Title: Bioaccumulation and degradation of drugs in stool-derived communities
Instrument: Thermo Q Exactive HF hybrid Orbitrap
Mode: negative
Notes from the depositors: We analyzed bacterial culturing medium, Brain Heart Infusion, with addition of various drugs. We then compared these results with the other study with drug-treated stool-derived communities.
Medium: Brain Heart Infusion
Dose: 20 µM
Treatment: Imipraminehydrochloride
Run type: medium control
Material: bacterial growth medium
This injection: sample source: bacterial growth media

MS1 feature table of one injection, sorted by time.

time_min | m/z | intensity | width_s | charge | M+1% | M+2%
0.86 | 262.097 | 3.3e5 | 5 | - | - | -
0.86 | 75.008 | 2.9e5 | 5 | - | - | -
0.86 | 217.065 | 2.6e5 | 4 | - | - | -
0.86 | 325.044 | 2.2e5 | 5 | - | - | -
0.86 | 601.159 | 2.0e5 | 4 | - | - | -
0.86 | 432.181 | 1.9e5 | 4 | - | - | -
0.86 | 308.081 | 1.4e5 | 6 | - | - | -
0.86 | 321.110 | 1.4e5 | 5 | - | - | -
0.86 | 361.096 | 1.4e5 | 2 | - | - | -
0.87 | 538.209 | 6.9e5 | 4 | 1 | 29 | -
0.87 | 143.034 | 5.9e5 | 5 | - | - | -
0.87 | 567.247 | 2.5e5 | 3 | 1 | 33 | -
0.87 | 135.010 | 2.4e5 | 6 | - | - | -
0.87 | 89.004 | 1.9e5 | 3 | - | - | -
0.87 | 160.935 | 1.4e5 | 5 | - | - | -
0.88 | 105.017 | 1.5e5 | 5 | - | - | -
0.88 | 169.014 | 1.3e5 | 3 | - | - | -
0.89 | 272.104 | 9.2e5 | 6 | 1 | 23 | -
0.89 | 318.110 | 7.9e5 | 6 | 1 | 21 | -
0.89 | 194.996 | 6.7e5 | 7 | - | - | -
0.89 | 301.083 | 3.6e5 | 4 | - | - | -
0.89 | 355.076 | 3.6e5 | 4 | - | - | -
0.89 | 99.044 | 1.8e5 | 4 | - | - | -
0.89 | 468.247 | 1.1e6 | 5 | 1 | 31 | -
0.89 | 169.061 | 1.0e6 | 5 | - | - | -
0.89 | 341.044 | 6.9e5 | 4 | 1 | 18 | -
0.89 | 279.057 | 2.5e5 | 6 | - | - | -
0.89 | 537.166 | 1.8e5 | 3 | - | - | -
0.90 | 260.104 | 1.2e6 | 5 | 1 | 14 | -
0.90 | 309.109 | 1.0e6 | 6 | 1 | 14 | -
0.90 | 483.212 | 7.5e5 | 4 | 1 | 28 | -
0.90 | 181.098 | 2.9e5 | 7 | - | - | -
0.90 | 169.098 | 2.4e5 | 5 | - | - | -
0.90 | 204.088 | 2.3e5 | 4 | - | - | -
0.90 | 477.246 | 2.0e5 | 3 | - | - | -
0.91 | 482.262 | 9.2e5 | 4 | - | - | -
0.91 | 286.141 | 8.4e5 | 5 | 1 | 15 | -
0.91 | 219.077 | 6.4e5 | 7 | - | - | -
0.91 | 207.052 | 5.5e5 | 5 | - | - | -
0.91 | 60.280 | 5.3e5 | 5 | - | - | -
0.91 | 263.104 | 5.2e5 | 6 | - | - | -
0.91 | 197.129 | 5.1e5 | 5 | - | - | -
0.91 | 386.114 | 4.6e5 | 2 | - | - | -
0.91 | 242.117 | 4.1e5 | 5 | - | - | -
0.91 | 171.946 | 3.8e5 | 3 | - | - | -
0.91 | 276.055 | 3.1e5 | 8 | - | - | -
0.91 | 502.231 | 2.0e5 | 3 | - | - | -
0.91 | 275.104 | 1.3e6 | 4 | - | - | -
0.91 | 186.040 | 1.0e6 | 7 | - | - | -
0.91 | 60.279 | 5.5e5 | 5 | - | - | -
0.91 | 514.231 | 5.0e5 | 3 | 1 | 32 | -
0.91 | 277.096 | 4.3e5 | 6 | - | - | -
0.91 | 80.964 | 3.9e5 | 5 | - | - | -
0.91 | 362.136 | 3.8e5 | 2 | - | - | -
0.91 | 248.077 | 2.8e5 | 6 | - | - | -
0.91 | 213.124 | 2.5e5 | 3 | - | - | -
0.91 | 386.157 | 2.4e5 | 6 | - | - | -
0.91 | 779.294 | 2.1e5 | 2 | - | - | -
0.91 | 271.040 | 2.1e5 | 2 | - | - | -
0.91 | 181.995 | 2.0e5 | 6 | - | - | -
0.91 | 175.024 | 1.9e5 | 2 | - | - | -
0.92 | 61.987 | 1.4e6 | 5 | - | - | -
0.92 | 505.230 | 9.2e5 | 5 | 1 | 29 | -
0.92 | 287.125 | 6.2e5 | 10 | - | - | -
0.92 | 385.071 | 5.8e5 | 2 | - | - | -
0.92 | 271.096 | 4.7e5 | 4 | - | - | -
0.92 | 140.035 | 4.0e5 | 10 | - | - | -
0.92 | 390.180 | 3.6e5 | 8 | - | - | -
0.92 | 517.231 | 3.2e5 | 3 | - | - | -
0.92 | 79.956 | 3.2e5 | 5 | - | - | -
0.92 | 229.952 | 3.2e5 | 3 | - | - | -
0.92 | 255.026 | 2.5e5 | 4 | - | - | -
0.92 | 299.079 | 2.5e5 | 3 | - | - | -
0.92 | 596.331 | 2.1e5 | 3 | - | - | -
0.92 | 181.061 | 2.0e5 | 4 | - | - | -
0.92 | 230.067 | 1.9e5 | 2 | - | - | -
0.92 | 273.093 | 1.7e5 | 2 | - | - | -
0.92 | 206.013 | 1.6e5 | 5 | - | - | -
0.92 | 267.010 | 1.5e5 | 7 | - | - | -
0.92 | 133.013 | 1.3e5 | 3 | - | - | -
0.93 | 198.077 | 1.3e6 | 5 | - | - | -
0.93 | 232.975 | 9.5e5 | 3 | - | - | -
0.93 | 202.072 | 9.5e5 | 8 | - | - | -
0.93 | 190.076 | 5.7e5 | 3 | - | - | -
0.93 | 157.011 | 4.7e5 | 3 | - | - | -
0.93 | 269.114 | 3.6e5 | 4 | - | - | -
0.93 | 247.099 | 3.0e5 | 4 | - | - | -
0.93 | 264.037 | 3.0e5 | 3 | - | - | -
0.93 | 138.987 | 2.0e5 | 2 | - | - | -
0.93 | 172.007 | 1.9e5 | 4 | - | - | -
0.93 | 208.011 | 1.8e5 | 2 | - | - | -
0.93 | 115.020 | 1.4e6 | 4 | - | - | -
0.93 | 353.135 | 1.1e6 | 4 | - | - | -
0.93 | 201.038 | 1.1e6 | 3 | - | - | -
0.93 | 316.151 | 5.3e5 | 3 | - | - | -
0.93 | 363.141 | 4.0e5 | 3 | - | - | -
0.93 | 128.071 | 3.8e5 | 9 | - | - | -
0.93 | 144.959 | 2.8e5 | 3 | - | - | -
0.93 | 182.118 | 2.5e5 | 4 | - | - | -
0.94 | 181.050 | 1.1e6 | 5 | - | - | -
0.94 | 172.061 | 1.0e6 | 9 | - | - | -
0.94 | 460.230 | 7.6e5 | 3 | - | - | -
0.94 | 156.030 | 6.7e5 | 3 | - | - | -
0.94 | 144.991 | 6.3e5 | 15 | - | - | -
0.94 | 94.994 | 6.3e5 | 4 | - | - | -
0.94 | 245.984 | 5.5e5 | 5 | - | - | -
0.94 | 135.026 | 4.0e5 | 3 | - | - | -
0.94 | 245.085 | 4.0e5 | 8 | - | - | -
0.94 | 231.967 | 3.1e5 | 2 | - | - | -
0.94 | 305.023 | 2.6e5 | 3 | - | - | -
0.95 | 173.045 | 1.5e6 | 9 | - | - | -
0.95 | 316.121 | 1.4e6 | 2 | - | - | -
0.95 | 186.045 | 1.4e6 | 2 | - | - | -
0.95 | 179.056 | 1.2e6 | 3 | - | - | -
0.95 | 330.167 | 1.1e6 | 4 | - | - | -
0.95 | 281.099 | 9.4e5 | 4 | - | - | -
0.95 | 290.034 | 8.5e5 | 4 | - | - | -
0.95 | 332.096 | 7.8e5 | 2 | - | - | -
0.95 | 263.125 | 7.3e5 | 4 | - | - | -
0.95 | 229.033 | 7.1e5 | 3 | - | - | -
0.95 | 350.137 | 5.7e5 | 7 | - | - | -
0.95 | 308.135 | 5.5e5 | 3 | - | - | -
0.95 | 241.010 | 5.0e5 | 7 | - | - | -
0.95 | 244.968 | 4.8e5 | 2 | - | - | -
0.95 | 159.029 | 4.5e5 | 5 | - | - | -
0.95 | 99.925 | 4.1e5 | 6 | - | - | -
0.95 | 408.168 | 4.0e5 | 2 | - | - | -
0.95 | 127.000 | 3.9e5 | 6 | - | - | -
0.95 | 278.981 | 3.6e5 | 2 | - | - | -
0.95 | 269.034 | 3.2e5 | 4 | - | - | -
0.95 | 92.995 | 2.9e5 | 16 | - | - | -
0.95 | 232.028 | 2.7e5 | 8 | - | - | -
0.95 | 291.008 | 2.7e5 | 6 | - | - | -
0.95 | 381.129 | 2.6e5 | 4 | - | - | -
0.95 | 259.963 | 2.0e5 | 2 | - | - | -
0.95 | 254.080 | 1.1e6 | 3 | - | - | -
0.95 | 87.008 | 9.1e5 | 5 | - | - | -
0.95 | 89.260 | 6.4e5 | 5 | - | - | -
0.95 | 366.177 | 6.3e5 | 3 | - | - | -
0.95 | 160.061 | 5.5e5 | 4 | - | - | -
0.95 | 315.125 | 5.1e5 | 2 | - | - | -
0.95 | 415.220 | 4.4e5 | 4 | - | - | -
0.95 | 174.096 | 3.7e5 | 8 | - | - | -
0.95 | 302.065 | 3.3e5 | 4 | - | - | -
0.95 | 198.023 | 3.1e5 | 5 | - | - | -
0.95 | 226.109 | 2.9e5 | 5 | - | - | -
0.95 | 358.112 | 2.6e5 | 3 | - | - | -
0.95 | 146.082 | 2.5e5 | 3 | - | - | -
0.95 | 201.088 | 2.4e5 | 3 | - | - | -
0.95 | 194.988 | 2.2e5 | 4 | - | - | -
0.96 | 260.970 | 1.1e6 | 4 | - | - | -
0.96 | 71.013 | 4.4e5 | 4 | - | - | -
0.96 | 191.014 | 2.5e5 | 12 | - | - | -
0.96 | 256.077 | 2.4e5 | 2 | - | - | -
0.96 | 258.008 | 2.3e5 | 6 | - | - | -
0.97 | 117.375 | 1.3e6 | 4 | - | - | -
0.97 | 116.664 | 1.2e6 | 4 | - | - | -
0.97 | 88.788 | 5.9e5 | 5 | - | - | -
0.97 | 176.998 | 4.9e5 | 7 | - | - | -
0.97 | 152.986 | 4.2e5 | 7 | - | - | -
0.98 | 218.097 | 3.7e5 | 3 | - | - | -
0.98 | 100.003 | 2.5e5 | 4 | - | - | -
0.98 | 265.093 | 3.2e5 | 4 | - | - | -
0.98 | 122.975 | 3.1e5 | 13 | - | - | -
0.98 | 112.963 | 2.8e5 | 9 | - | - | -
0.99 | 354.204 | 1.4e6 | 14 | - | - | -
0.99 | 392.204 | 9.7e5 | 4 | - | - | -
0.99 | 472.230 | 8.0e5 | 5 | - | - | -
0.99 | 165.022 | 5.2e5 | 10 | - | - | -
0.99 | 209.004 | 3.7e5 | 5 | - | - | -
0.99 | 216.944 | 1.5e6 | 6 | - | - | -
0.99 | 144.030 | 1.4e6 | 10 | - | - | -
0.99 | 231.012 | 9.5e5 | 7 | - | - | -
0.99 | 98.024 | 7.7e5 | 4 | - | - | -
0.99 | 271.963 | 4.8e5 | 6 | - | - | -
0.99 | 260.023 | 3.8e5 | 6 | - | - | -
0.99 | 112.983 | 3.7e5 | 4 | - | - | -
0.99 | 236.089 | 3.0e5 | 5 | - | - | -
0.99 | 410.249 | 2.7e5 | 6 | - | - | -
1.00 | 116.071 | 9.5e5 | 12 | - | - | -
1.00 | 220.065 | 6.6e5 | 10 | - | - | -
1.00 | 273.002 | 5.3e5 | 5 | - | - | -
1.00 | 135.026 | 4.5e5 | 4 | - | - | -
1.00 | 313.102 | 4.3e5 | 4 | - | - | -
1.01 | 347.194 | 7.5e5 | 4 | - | - | -
1.01 | 257.947 | 6.2e5 | 9 | - | - | -
1.01 | 341.088 | 4.0e5 | 6 | - | - | -
1.01 | 287.957 | 3.3e5 | 4 | - | - | -
1.02 | 409.246 | 9.9e5 | 17 | - | - | -
1.02 | 235.046 | 5.9e5 | 4 | - | - | -
1.02 | 209.069 | 5.2e5 | 4 | - | - | -
1.02 | 502.289 | 3.3e5 | 4 | - | - | -
1.02 | 345.039 | 2.9e5 | 2 | - | - | -
1.02 | 446.215 | 2.5e5 | 3 | - | - | -
1.02 | 194.988 | 2.1e5 | 5 | - | - | -
1.02 | 187.941 | 3.0e5 | 12 | - | - | -
1.02 | 232.932 | 1.9e5 | 9 | - | - | -
1.04 | 179.056 | 2.2e5 | 8 | - | - | -
1.04 | 114.055 | 1.8e5 | 6 | - | - | -
1.04 | 172.097 | 2.2e5 | 4 | - | - | -
